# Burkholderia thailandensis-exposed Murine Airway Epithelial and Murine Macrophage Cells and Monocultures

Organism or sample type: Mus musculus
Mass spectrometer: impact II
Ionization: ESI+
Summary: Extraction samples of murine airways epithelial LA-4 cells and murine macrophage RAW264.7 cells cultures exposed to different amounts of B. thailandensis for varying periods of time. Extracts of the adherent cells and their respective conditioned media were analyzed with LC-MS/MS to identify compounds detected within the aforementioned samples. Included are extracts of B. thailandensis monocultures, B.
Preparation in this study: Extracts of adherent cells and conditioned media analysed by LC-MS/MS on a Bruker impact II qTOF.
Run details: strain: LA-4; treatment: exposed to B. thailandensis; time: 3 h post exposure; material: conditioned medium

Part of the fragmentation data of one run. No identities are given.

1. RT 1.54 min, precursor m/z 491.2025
**strong, 50-100%** 160.0426
**medium, 15-50%** 114.0372 162.0764 176.0706 491.2023
**weak, 0-15%** 217.0640 220.0426 271.1285 289.1402 307.1512

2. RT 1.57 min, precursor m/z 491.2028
**strong, 50-100%** 160.0424
**medium, 15-50%** 162.0758 176.0705 217.0640 289.1388 491.2005
**weak, 0-15%** 114.0372 144.0653 307.1500 482.1970

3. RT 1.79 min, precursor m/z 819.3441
**strong, 50-100%** 163.1076 176.0703 819.3420
**medium, 15-50%** 160.0427 162.0760 193.0972 289.1391 335.1067
**weak, 0-15%** 217.0644 271.1282

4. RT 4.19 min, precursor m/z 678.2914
**strong, 50-100%** 147.0914 678.2897
**medium, 15-50%** 359.1004

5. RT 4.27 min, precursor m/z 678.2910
**strong, 50-100%** 147.0914 678.2903
**medium, 15-50%** 359.0999
**weak, 0-15%** 456.7251

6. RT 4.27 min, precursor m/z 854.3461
**strong, 50-100%** 147.0914 353.1170 359.1001 678.2902
**medium, 15-50%** 309.1270
**weak, 0-15%** 160.0423 174.0586 635.7720

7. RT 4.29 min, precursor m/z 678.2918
**strong, 50-100%** 147.0914 678.2910
**medium, 15-50%** 359.1003
**weak, 0-15%** 456.7248

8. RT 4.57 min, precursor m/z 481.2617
**strong, 50-100%** 481.2613
**medium, 15-50%** 147.0764
**weak, 0-15%** 84.0439 322.1404

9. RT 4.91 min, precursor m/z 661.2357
**strong, 50-100%** 309.1264
**medium, 15-50%** 174.0580 353.1164
**weak, 0-15%** 128.0526 136.0758 160.0423 177.1017 263.1209 311.1258

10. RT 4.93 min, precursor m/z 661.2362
**strong, 50-100%** 309.1266
**medium, 15-50%** 174.0581 353.1167
**weak, 0-15%** 128.0524 136.0754 160.0424 177.1020 263.1211

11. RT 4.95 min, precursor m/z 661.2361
**strong, 50-100%** 309.1266
**medium, 15-50%** 160.0426 174.0583 353.1168
**weak, 0-15%** 128.0527 136.0756 177.1022 263.1218

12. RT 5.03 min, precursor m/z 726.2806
**strong, 50-100%** 353.1159
**medium, 15-50%** 160.0423 174.0577 309.1261
**weak, 0-15%** 116.0702 128.0525 177.1018 217.0638 263.1210 374.1704

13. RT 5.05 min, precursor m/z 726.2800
**strong, 50-100%** 353.1161
**medium, 15-50%** 160.0422 174.0576 309.1264
**weak, 0-15%** 116.0702 128.0526 177.1017 217.0643 263.1209 374.1705

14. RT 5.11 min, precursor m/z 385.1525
**strong, 50-100%** 160.0421
**medium, 15-50%** 114.0370 162.0755
**weak, 0-15%** 91.0542 144.0648 217.0634 338.1695

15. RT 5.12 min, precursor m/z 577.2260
**strong, 50-100%** 160.0425
**medium, 15-50%** 176.0702 577.2255
**weak, 0-15%** 114.0375 144.0655 217.0637 335.1055 338.1710 497.7060

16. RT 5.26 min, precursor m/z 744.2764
**strong, 50-100%** 160.0423 176.0702
**medium, 15-50%** 335.1056
**weak, 0-15%** 162.0755 338.1718 577.2241

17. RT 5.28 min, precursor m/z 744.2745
**strong, 50-100%** 160.0425 176.0705
**medium, 15-50%** 335.1067
**weak, 0-15%** 338.1712 577.2236

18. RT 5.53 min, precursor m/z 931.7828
**strong, 50-100%** 355.0632
**medium, 15-50%** 160.0424 577.2248
**weak, 0-15%** 658.2762

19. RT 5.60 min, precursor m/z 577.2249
**strong, 50-100%** 160.0423
**medium, 15-50%** 162.0758 176.0703 217.0640 577.2243
**weak, 0-15%** 114.0370 144.0654 220.0422 335.1062 337.1388

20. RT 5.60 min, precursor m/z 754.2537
**strong, 50-100%** 355.0633
**medium, 15-50%** 160.0423 162.0760 577.2247
**weak, 0-15%** 176.0699 217.0647 261.0209 335.1058

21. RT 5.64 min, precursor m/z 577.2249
**strong, 50-100%** 160.0422
**medium, 15-50%** 162.0760 176.0704 217.0635 577.2254
**weak, 0-15%** 114.0370 144.0651 335.1049

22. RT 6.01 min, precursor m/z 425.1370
**strong, 50-100%** 160.0420
**medium, 15-50%** 114.0368 217.0636 220.0422 335.1053 425.1366
**weak, 0-15%** 91.0537 176.0703 202.0307 266.1016

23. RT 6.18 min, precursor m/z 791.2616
**strong, 50-100%** 160.0420 425.1362
**medium, 15-50%** 217.0633 335.1044 367.1317
**weak, 0-15%** 114.0370 176.0697

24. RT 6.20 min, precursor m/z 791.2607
**strong, 50-100%** 160.0423 425.1371
**medium, 15-50%** 217.0636 335.1068 367.1317
**weak, 0-15%** 114.0369 176.0700

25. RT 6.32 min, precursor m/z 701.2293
**strong, 50-100%** 160.0421 367.1321
**medium, 15-50%** 217.0638 335.1056
**weak, 0-15%** 90.0552 176.0695 699.3784

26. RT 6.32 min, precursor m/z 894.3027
**strong, 50-100%** 160.0423 367.1320
**medium, 15-50%** 335.1056
**weak, 0-15%** 90.0547 217.0643 309.1263

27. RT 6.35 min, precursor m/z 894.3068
**strong, 50-100%** 160.0424 367.1318
**medium, 15-50%** 335.1061
**weak, 0-15%** 90.0547 217.0639 232.0633 309.1278

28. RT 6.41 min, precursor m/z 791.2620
**strong, 50-100%** 160.0423 425.1374
**medium, 15-50%** 217.0638 335.1057 367.1317
**weak, 0-15%** 176.0706 220.0427 266.1028

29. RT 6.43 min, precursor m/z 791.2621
**strong, 50-100%** 160.0417 425.1362
**medium, 15-50%** 217.0636 335.1050 367.1309
**weak, 0-15%** 176.0697 220.0420 266.1005

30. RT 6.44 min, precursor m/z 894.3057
**strong, 50-100%** 160.0418 367.1310
**medium, 15-50%** 335.1055
**weak, 0-15%** 90.0543 217.0627 353.1148

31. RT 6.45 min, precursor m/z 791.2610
**strong, 50-100%** 160.0420 425.1369
**medium, 15-50%** 217.0632 335.1057 367.1315
**weak, 0-15%** 176.0700 220.0416 266.1021

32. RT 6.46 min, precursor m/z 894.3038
**strong, 50-100%** 160.0421 367.1310
**medium, 15-50%** 335.1052
**weak, 0-15%** 90.0548 217.0635

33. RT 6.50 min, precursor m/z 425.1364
**strong, 50-100%** 160.0424
**medium, 15-50%** 114.0370 217.0641 335.1065 425.1380
**weak, 0-15%** 91.0540 202.0321 203.0818 220.0427 266.1026

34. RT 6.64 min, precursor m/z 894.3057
**strong, 50-100%** 160.0421 367.1318
**medium, 15-50%** 335.1059
**weak, 0-15%** 90.0549 217.0636 232.0626 309.1262 353.1152

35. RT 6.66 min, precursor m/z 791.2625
**strong, 50-100%** 160.0420 425.1365
**medium, 15-50%** 217.0635 335.1057 367.1311
**weak, 0-15%** 176.0692 220.0426 266.1015

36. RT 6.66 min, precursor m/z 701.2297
**strong, 50-100%** 160.0421 367.1313
**medium, 15-50%** 217.0635 335.1046
**weak, 0-15%** 90.0546 220.0419

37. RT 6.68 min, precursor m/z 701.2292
**strong, 50-100%** 160.0420 367.1318
**medium, 15-50%** 217.0639 335.1061
**weak, 0-15%** 90.0546 176.0705 208.0960 220.0425 234.0578

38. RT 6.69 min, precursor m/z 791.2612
**strong, 50-100%** 160.0421 425.1374
**medium, 15-50%** 217.0639 335.1059 367.1321
**weak, 0-15%** 176.0698 788.4338

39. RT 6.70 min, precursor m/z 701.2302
**strong, 50-100%** 160.0422 367.1317
**medium, 15-50%** 217.0636 335.1059
**weak, 0-15%** 90.0547 114.0371 176.0703 208.0964 220.0422

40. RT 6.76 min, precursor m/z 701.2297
**strong, 50-100%** 160.0421 367.1313
**medium, 15-50%** 217.0636 335.1054 368.1343
**weak, 0-15%** 90.0546 161.0446 208.0961 220.0422 234.0578

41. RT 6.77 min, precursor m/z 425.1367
**strong, 50-100%** 160.0418
**medium, 15-50%** 114.0368 217.0635 335.1045 425.1364
**weak, 0-15%** 91.0538 116.0701 176.0698 202.0314 266.1013

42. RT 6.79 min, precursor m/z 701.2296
**strong, 50-100%** 160.0422 367.1317
**medium, 15-50%** 217.0635 335.1054 368.1347
**weak, 0-15%** 90.0546 161.0450 208.0963 220.0418

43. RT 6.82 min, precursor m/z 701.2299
**strong, 50-100%** 160.0421 367.1317
**medium, 15-50%** 217.0635 335.1055 368.1347
**weak, 0-15%** 90.0546 161.0452 208.0961 220.0420 234.0576

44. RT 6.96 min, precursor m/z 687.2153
**strong, 50-100%** 160.0421 353.1164
**medium, 15-50%** 174.0576 176.0701 198.0517 217.0636 309.1255 357.0875
**weak, 0-15%** 182.0240 687.2135

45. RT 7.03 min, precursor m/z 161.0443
**strong, 50-100%** 114.0369
**medium, 15-50%** 87.0256
**weak, 0-15%** 142.0321 161.0443

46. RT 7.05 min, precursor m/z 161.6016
**strong, 50-100%** 114.0366 160.0423
**medium, 15-50%** 87.0260
**weak, 0-15%** 70.0647

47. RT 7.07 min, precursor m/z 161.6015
**strong, 50-100%** 114.0366 160.0418
**medium, 15-50%** 87.0259

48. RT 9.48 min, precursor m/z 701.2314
**strong, 50-100%** 160.0422 701.2284
**medium, 15-50%** 114.0369 174.0581 186.0577 187.0863 203.0840 217.0636 321.1267 367.1321

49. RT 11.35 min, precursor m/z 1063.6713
**strong, 50-100%** 104.1072 184.0736 520.3406 544.3403 1063.6722
**weak, 0-15%** 502.3313 526.3311

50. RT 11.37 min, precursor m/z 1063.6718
**strong, 50-100%** 104.1071 184.0732 520.3401 544.3398 1063.6718
**weak, 0-15%** 502.3294

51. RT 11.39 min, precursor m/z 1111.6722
**strong, 50-100%** 104.1071 184.0733 544.3402 568.3401 1111.6711
**weak, 0-15%** 105.1104 185.0771 526.3305 550.3298

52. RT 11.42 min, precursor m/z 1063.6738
**strong, 50-100%** 104.1071 184.0734 520.3401 1063.6713
**medium, 15-50%** 544.3397

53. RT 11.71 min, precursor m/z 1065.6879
**strong, 50-100%** 104.1071 184.0731 496.3398 570.3553 1065.6871
**weak, 0-15%** 478.3299 552.3454

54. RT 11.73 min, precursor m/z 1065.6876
**strong, 50-100%** 104.1070 184.0732 496.3398 570.3556 1065.6869
**weak, 0-15%** 478.3293 552.3460

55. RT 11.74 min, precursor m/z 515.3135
**strong, 50-100%** 104.1071 515.3139
**medium, 15-50%** 146.9821 459.2484

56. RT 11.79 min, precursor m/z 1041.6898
**strong, 50-100%** 104.1070 184.0730 496.3398 546.3551 1041.6851
**weak, 0-15%** 478.3293 528.3452

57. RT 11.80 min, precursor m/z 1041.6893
**strong, 50-100%** 104.1069 184.0730 496.3394 546.3550 1041.6852
**weak, 0-15%** 185.0758 478.3282 528.3448

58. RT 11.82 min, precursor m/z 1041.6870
**strong, 50-100%** 104.1070 184.0730 496.3395 546.3550 1041.6852
**weak, 0-15%** 478.3297 528.3452 1039.6707

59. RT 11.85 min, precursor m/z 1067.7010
**strong, 50-100%** 184.0731
**medium, 15-50%** 104.1070 1065.6857 1067.7010
**weak, 0-15%** 496.3400 522.3556 546.3553 570.3547

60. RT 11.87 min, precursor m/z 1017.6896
**strong, 50-100%** 184.0731
**medium, 15-50%** 496.3397 1017.6853
**weak, 0-15%** 104.1072 185.0766 522.3550

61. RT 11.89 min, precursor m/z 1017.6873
**strong, 50-100%** 184.0731
**medium, 15-50%** 496.3394 1017.6861
**weak, 0-15%** 104.1069 522.3543

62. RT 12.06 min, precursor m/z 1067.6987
**strong, 50-100%** 104.1071 184.0734 1067.7009
**medium, 15-50%** 485.2647 522.3557 544.3383 546.3553 1065.6826

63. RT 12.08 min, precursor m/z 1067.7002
**strong, 50-100%** 104.1072 184.0734 522.3553 1067.7010
**medium, 15-50%** 485.2639 544.3370 546.3554 1065.6846

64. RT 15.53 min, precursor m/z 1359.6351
**strong, 50-100%** 691.3134
**medium, 15-50%** 1359.6365

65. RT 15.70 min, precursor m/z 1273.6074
**strong, 50-100%** 637.3049
**medium, 15-50%** 581.2423 1273.6013

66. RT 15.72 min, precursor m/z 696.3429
**strong, 50-100%** 637.3053
**medium, 15-50%** 337.0237 393.0863 525.1807 581.2430
**weak, 0-15%** 147.1167 239.0463 659.2860

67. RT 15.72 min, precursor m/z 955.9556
**strong, 50-100%** 637.3049
**medium, 15-50%** 581.2422

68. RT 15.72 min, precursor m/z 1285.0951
**strong, 50-100%** 637.3056 659.2871
**medium, 15-50%** 1273.6044 1285.0957
**weak, 0-15%** 581.2433 966.9478

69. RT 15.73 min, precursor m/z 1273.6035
**strong, 50-100%** 637.3058
**medium, 15-50%** 581.2429 638.3092 1273.6035
**weak, 0-15%** 639.3123

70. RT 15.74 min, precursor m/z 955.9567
**strong, 50-100%** 637.3052
**medium, 15-50%** 581.2435

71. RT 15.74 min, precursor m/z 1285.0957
**strong, 50-100%** 637.3054 659.2872
**medium, 15-50%** 1273.6016 1285.0927
**weak, 0-15%** 581.2441 966.9473

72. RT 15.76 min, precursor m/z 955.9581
**strong, 50-100%** 637.3050
**medium, 15-50%** 581.2428

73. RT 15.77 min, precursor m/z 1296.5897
**strong, 50-100%** 659.2869 1296.5868
**medium, 15-50%** 660.2902 977.9382
**weak, 0-15%** 637.3053 1293.5885

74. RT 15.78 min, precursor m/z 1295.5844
**strong, 50-100%** 659.2874 1295.5845
**medium, 15-50%** 660.2899 977.4341
**weak, 0-15%** 637.3054 1293.6016

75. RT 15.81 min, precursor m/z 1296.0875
**strong, 50-100%** 659.2870
**medium, 15-50%** 660.2899 977.9383
**weak, 0-15%** 637.3039 1293.6096

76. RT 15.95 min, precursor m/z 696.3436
**strong, 50-100%** 637.3034
**medium, 15-50%** 393.0862 525.1790 581.2421 659.2877
**weak, 0-15%** 147.1162 239.0455

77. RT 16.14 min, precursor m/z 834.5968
**strong, 50-100%** 184.0729
**medium, 15-50%** 146.9815 834.5971
**weak, 0-15%** 86.0963 832.5809

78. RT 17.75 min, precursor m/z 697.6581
**strong, 50-100%** 184.0726 360.3229

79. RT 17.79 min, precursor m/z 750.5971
**strong, 50-100%** 413.2657
**medium, 15-50%** 184.0726
**weak, 0-15%** 301.1400

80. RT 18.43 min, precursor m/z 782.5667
**strong, 50-100%** 184.0727 782.5643
**medium, 15-50%** 86.0961
**weak, 0-15%** 577.5189 599.5011

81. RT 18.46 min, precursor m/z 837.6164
**strong, 50-100%** 184.0733
**weak, 0-15%** 86.0963 124.9997 185.0763

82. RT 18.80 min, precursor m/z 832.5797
**strong, 50-100%** 184.0727
**medium, 15-50%** 86.0964 832.5807
**weak, 0-15%** 341.3047 649.5177

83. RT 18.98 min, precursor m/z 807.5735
**strong, 50-100%** 184.0728
**weak, 0-15%** 86.0959

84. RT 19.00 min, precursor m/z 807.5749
**strong, 50-100%** 184.0727

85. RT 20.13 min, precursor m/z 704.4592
**strong, 50-100%** 184.0730
**medium, 15-50%** 704.4558

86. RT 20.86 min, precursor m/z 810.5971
**strong, 50-100%** 146.9817 184.0731
**medium, 15-50%** 86.0963 808.5822 810.5972

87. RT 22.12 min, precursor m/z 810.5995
**strong, 50-100%** 146.9817 184.0733 810.5956
**medium, 15-50%** 808.5806
**weak, 0-15%** 86.0965

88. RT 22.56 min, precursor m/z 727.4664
**strong, 50-100%** 685.4331
**medium, 15-50%** 184.0730
**weak, 0-15%** 725.5522

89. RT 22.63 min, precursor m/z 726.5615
**strong, 50-100%** 685.4341
**medium, 15-50%** 184.0733 726.5604

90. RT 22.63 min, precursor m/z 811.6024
**strong, 50-100%** 184.0732
**weak, 0-15%** 86.0969 808.5789

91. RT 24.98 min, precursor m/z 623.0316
**strong, 50-100%** 393.9711 540.0073
**medium, 15-50%** 289.9445 331.9539
